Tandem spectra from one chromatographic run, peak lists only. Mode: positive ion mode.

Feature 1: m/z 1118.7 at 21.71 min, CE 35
<mz>607.1 685.9 739.9 802.7 957.5 1023.0 1070.6 1078.0 1082.8 1094.0 1096.2 1097.5 1101.3 1103.5</mz>
<intensity>28 15 16 18 18 29 23 18 22 24 25 29 100 20</intensity>

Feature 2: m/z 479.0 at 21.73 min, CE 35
<mz>207.0 356.8 436.5 436.8 437.8 438.8 454.8 455.5 456.4 456.7</mz>
<intensity>1 1 1 1 100 16 2 8 2 2</intensity>

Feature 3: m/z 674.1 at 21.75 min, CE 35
<mz>233.0 234.1 295.0 297.0 298.0 299.0 314.7 439.9 440.8 441.8 628.9 654.9 655.2 655.8</mz>
<intensity>50 9 11 100 21 49 7 65 6 15 7 6 8 7</intensity>

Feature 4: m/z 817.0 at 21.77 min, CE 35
<mz>242.0 344.0 345.9 347.8 437.9 439.9 440.8 441.8 443.0 443.8 457.6 532.0 533.9 535.9</mz>
<intensity>9 14 19 9 36 100 17 50 6 6 11 9 15 8</intensity>

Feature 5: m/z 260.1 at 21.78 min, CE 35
<mz>97.9 99.0 139.9 184.8 216.8 217.8 218.6 218.9 219.8 237.8 241.2 242.0 243.1 244.8</mz>
<intensity>100 6 2 1 2 5 2 1 3 2 1 32 5 2</intensity>

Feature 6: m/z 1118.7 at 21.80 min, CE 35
<mz>536.4 666.0 669.0 909.2 943.1 962.1 1001.9 1030.4 1055.3 1077.2 1079.1 1083.8 1090.8 1101.3</mz>
<intensity>12 11 15 11 17 30 21 15 14 14 12 12 11 100</intensity>

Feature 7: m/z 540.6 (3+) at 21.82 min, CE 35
<mz>491.1 491.4 491.8 497.7 498.0 498.8 509.7 525.5 626.3 679.9 680.2 736.3 736.7 737.3</mz>
<intensity>16 18 5 9 5 4 14 8 5 5 4 100 69 26</intensity>

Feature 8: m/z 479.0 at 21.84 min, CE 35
<mz>284.9 432.9 433.8 437.0 437.9 438.9 455.5 456.3 459.1 459.4 460.0 460.6 461.9</mz>
<intensity>2 2 1 1 100 16 8 2 1 2 1 1 1</intensity>

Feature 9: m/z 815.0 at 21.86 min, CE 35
<mz>242.0 343.9 345.9 347.9 437.9 438.9 439.9 440.8 441.9 455.8 531.9 533.9 617.0 619.0</mz>
<intensity>10 14 22 5 98 18 100 11 20 4 13 14 9 7</intensity>

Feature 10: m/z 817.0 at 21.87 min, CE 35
<mz>241.8 242.0 343.9 345.8 347.9 437.9 438.9 439.9 440.7 441.0 441.9 442.9 457.5 533.9</mz>
<intensity>7 8 10 12 7 37 9 100 11 13 52 9 8 12</intensity>

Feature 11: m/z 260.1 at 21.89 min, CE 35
<mz>98.0 99.0 140.0 184.9 217.0 217.9 218.8 219.9 238.8 238.9 240.0 241.0 242.0 243.0</mz>
<intensity>100 7 3 2 2 2 4 2 1 1 2 1 36 5</intensity>

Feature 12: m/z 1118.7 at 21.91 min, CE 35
<mz>665.3 698.9 813.1 888.7 956.1 1041.1 1071.7 1071.9 1093.2 1094.7 1099.1 1101.1 1101.5 1101.9</mz>
<intensity>17 21 27 19 14 14 14 15 16 15 18 100 72 16</intensity>

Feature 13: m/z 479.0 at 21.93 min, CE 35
<mz>380.8 431.9 433.0 436.8 437.0 437.9 438.9 454.6 455.1 455.5 456.5 459.9 460.2 461.0</mz>
<intensity>1 2 1 2 1 100 20 2 7 9 2 1 1 2</intensity>

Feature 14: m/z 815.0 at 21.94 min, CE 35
<mz>242.0 343.9 345.9 437.9 438.9 439.9 440.8 441.0 441.9 455.4 531.9 533.9 619.0 768.6</mz>
<intensity>12 19 15 73 15 100 9 8 25 7 11 17 8 7</intensity>

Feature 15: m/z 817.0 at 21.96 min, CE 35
<mz>241.9 343.8 345.9 347.9 437.9 439.0 439.9 440.9 441.9 457.3 457.6 533.9 535.9 618.9</mz>
<intensity>8 9 15 6 33 8 100 14 33 8 7 10 6 7</intensity>

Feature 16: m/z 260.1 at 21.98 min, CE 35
<mz>98.0 98.9 139.9 184.9 195.0 216.9 217.9 218.8 219.8 242.0 242.9</mz>
<intensity>100 6 3 2 1 2 4 3 2 36 5</intensity>

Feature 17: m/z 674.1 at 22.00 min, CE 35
<mz>233.1 234.0 295.0 297.0 298.0 299.0 314.7 437.8 438.8 439.9 440.9 441.9 656.0 656.8</mz>
<intensity>52 11 14 100 21 57 8 5 5 37 6 14 7 6</intensity>

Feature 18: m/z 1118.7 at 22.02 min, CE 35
<mz>499.2 761.5 800.5 889.4 891.0 930.0 957.6 1004.7 1095.3 1099.1 1099.5 1101.0 1101.3 1101.4</mz>
<intensity>24 23 38 31 36 22 26 22 23 27 23 45 91 100</intensity>

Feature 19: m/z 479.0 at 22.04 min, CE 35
<mz>433.0 436.7 437.0 437.8 438.9 454.5 455.4 456.5 458.9 459.1 460.0 460.9 461.1 461.9</mz>
<intensity>2 1 2 100 19 1 9 3 1 1 2 1 2 1</intensity>

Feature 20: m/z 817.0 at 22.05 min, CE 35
<mz>241.9 343.9 345.8 347.9 437.9 438.9 439.8 440.9 441.7 441.9 443.8 457.7 533.9 619.0</mz>
<intensity>7 9 23 8 45 9 100 15 34 36 6 6 18 6</intensity>

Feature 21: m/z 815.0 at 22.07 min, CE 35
<mz>242.0 343.9 345.9 437.9 438.8 439.9 440.8 441.0 441.8 455.4 531.9 533.8 617.1 619.0</mz>
<intensity>10 16 17 76 21 100 8 5 18 6 8 14 7 5</intensity>

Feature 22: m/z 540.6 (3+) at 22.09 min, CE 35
<mz>491.2 491.4 491.8 497.7 498.4 509.5 509.8 525.5 525.8 736.4 736.7 737.2 737.7 738.3</mz>
<intensity>18 16 7 5 6 15 7 9 6 100 84 33 12 5</intensity>

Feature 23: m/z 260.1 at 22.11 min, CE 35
<mz>98.0 99.0 140.0 185.0 214.9 216.9 217.8 218.8 219.8 237.8 240.8 241.0 242.0 243.0</mz>
<intensity>100 7 3 2 1 1 3 2 1 2 1 1 35 7</intensity>

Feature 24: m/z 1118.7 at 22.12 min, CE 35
<mz>396.8 608.9 737.9 792.5 810.7 927.9 936.4 941.9 996.5 1060.6 1072.5 1100.6 1101.1 1101.5</mz>
<intensity>20 18 31 20 21 31 29 21 19 21 19 69 84 100</intensity>

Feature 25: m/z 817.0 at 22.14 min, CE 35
<mz>241.9 343.8 344.0 345.8 347.8 437.9 438.9 439.9 440.9 441.9 443.9 531.9 533.8 534.1</mz>
<intensity>8 9 8 15 8 38 14 100 20 44 7 7 12 7</intensity>

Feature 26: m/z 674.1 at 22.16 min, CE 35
<mz>231.0 233.1 234.0 295.0 296.9 298.0 299.0 316.8 438.0 439.9 440.8 441.9 655.9 656.6</mz>
<intensity>5 45 9 10 100 17 43 6 7 49 9 14 6 5</intensity>

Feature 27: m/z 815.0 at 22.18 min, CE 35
<mz>241.9 344.0 345.9 437.9 438.9 439.0 439.9 440.8 441.9 457.4 457.7 531.9 532.1 533.9</mz>
<intensity>8 11 18 79 12 12 100 8 27 6 5 8 8 12</intensity>

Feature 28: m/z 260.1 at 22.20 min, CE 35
<mz>97.9 98.9 140.0 184.9 216.9 217.8 218.7 219.9 238.3 239.4 240.9 241.1 242.0 243.0</mz>
<intensity>100 6 4 2 2 4 4 2 1 2 1 1 43 5</intensity>

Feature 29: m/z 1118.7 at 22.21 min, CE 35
<mz>810.3 862.9 908.0 955.1 955.2 980.8 985.3 1004.6 1030.0 1042.8 1072.7 1099.7 1100.4 1101.3</mz>
<intensity>17 15 19 15 11 12 25 13 16 12 30 13 20 100</intensity>

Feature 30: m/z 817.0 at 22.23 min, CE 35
<mz>242.0 343.9 345.9 347.9 437.9 438.9 439.9 440.9 441.9 442.9 531.8 533.9 535.9 618.9</mz>
<intensity>6 10 16 7 36 10 100 14 38 6 6 15 7 6</intensity>

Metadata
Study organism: Lotus japonicus
Mass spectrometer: LTQ-FT (Thermo Fisher Scientific)
Run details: tissue: stem; organism: Lotus japonicus; ecotype: MG-20
Project: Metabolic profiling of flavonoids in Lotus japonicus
